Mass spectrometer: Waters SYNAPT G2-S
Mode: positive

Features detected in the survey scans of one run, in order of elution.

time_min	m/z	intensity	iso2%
10.98	254.164	4.7e2	-
10.98	231.634	4.7e2	-
10.99	257.188	3.0e2	-
10.99	493.262	2.4e2	-
11.02	260.165	2.9e2	-
11.02	355.131	2.6e2	-
11.02	451.249	2.4e2	-
11.02	397.281	2.3e2	-
11.03	231.636	2.5e2	-
11.04	168.618	2.4e2	-
11.04	213.161	3.0e2	-
11.05	479.242	2.3e2	-
11.06	268.164	2.4e2	-
11.07	408.217	4.3e2	-
11.07	98.976	2.7e2	-
11.07	433.255	3.3e2	40
11.07	238.136	2.7e2	-
11.08	189.058	4.4e2	-
11.09	279.096	2.4e2	-
11.10	355.133	2.6e2	-
11.10	408.223	4.6e2	-
11.11	148.014	3.3e2	-
11.11	213.161	3.1e2	-
11.11	255.171	2.5e2	-
11.11	489.272	2.3e2	-
11.11	327.201	3.4e2	-
11.12	325.196	2.4e2	-
11.13	291.138	2.8e2	-
11.13	231.636	3.3e2	-
11.13	306.139	3.1e2	-
11.14	213.163	3.0e2	-
11.15	279.094	2.8e2	-
11.15	408.216	2.3e2	-
11.15	325.199	2.3e2	-
11.16	349.181	3.2e2	-
11.16	238.136	2.6e2	-
11.16	433.257	2.5e2	-
11.16	418.235	2.7e2	-
11.17	161.028	4.0e2	-
11.17	393.206	2.4e2	-
11.18	268.161	3.5e2	-
11.20	493.253	2.5e2	-
11.20	306.136	2.9e2	-
11.20	254.164	2.6e2	-
11.20	478.261	3.1e2	-
11.20	213.160	2.6e2	-
11.21	237.636	3.7e2	-
11.21	230.054	2.9e2	-
11.21	238.137	2.4e2	-
11.21	148.016	2.3e2	-
11.25	349.178	2.3e2	-
11.25	493.258	4.2e2	-
11.26	254.167	2.7e2	-
11.26	448.247	3.9e2	-
11.27	434.234	4.7e2	-
11.27	291.138	3.2e2	-
11.28	260.164	3.6e2	-
11.29	325.194	2.8e2	-
11.29	423.254	2.4e2	-
11.29	257.187	2.7e2	-
11.30	451.248	2.8e2	-
11.30	433.262	2.4e2	-
11.30	448.252	3.6e2	57
11.30	165.021	2.4e2	-
11.31	189.060	3.0e2	-
11.32	349.179	2.4e2	-
11.32	489.274	2.3e2	-
11.33	260.165	2.4e2	-
11.33	148.013	3.8e2	-
11.33	353.193	2.3e2	-
11.35	254.168	2.4e2	-
11.37	355.131	3.1e2	-
11.37	489.278	2.6e2	-
11.38	231.637	3.0e2	-
11.39	148.015	2.6e2	-
11.39	493.265	2.5e2	-
11.40	507.325	2.3e2	-
11.41	231.635	2.7e2	-
11.41	237.633	2.9e2	-
11.41	463.241	2.6e2	-
11.42	255.171	2.3e2	-
11.42	451.247	2.3e2	-
11.42	213.159	3.0e2	-
11.43	189.060	3.1e2	-
11.43	254.165	2.9e2	-
11.46	165.022	3.7e2	-
11.46	279.094	3.1e2	-
11.47	418.241	3.9e2	-
11.49	433.257	3.7e2	-
11.49	493.257	3.6e2	-
11.50	237.636	3.8e2	-
11.51	189.059	3.9e2	-
11.53	478.265	3.2e2	-
11.53	291.138	4.0e2	-
11.53	254.164	4.4e2	-
11.54	148.011	3.5e2	-
11.54	230.053	3.3e2	-
11.54	423.253	2.7e2	-
11.54	464.252	2.3e2	-
11.54	165.023	3.1e2	-
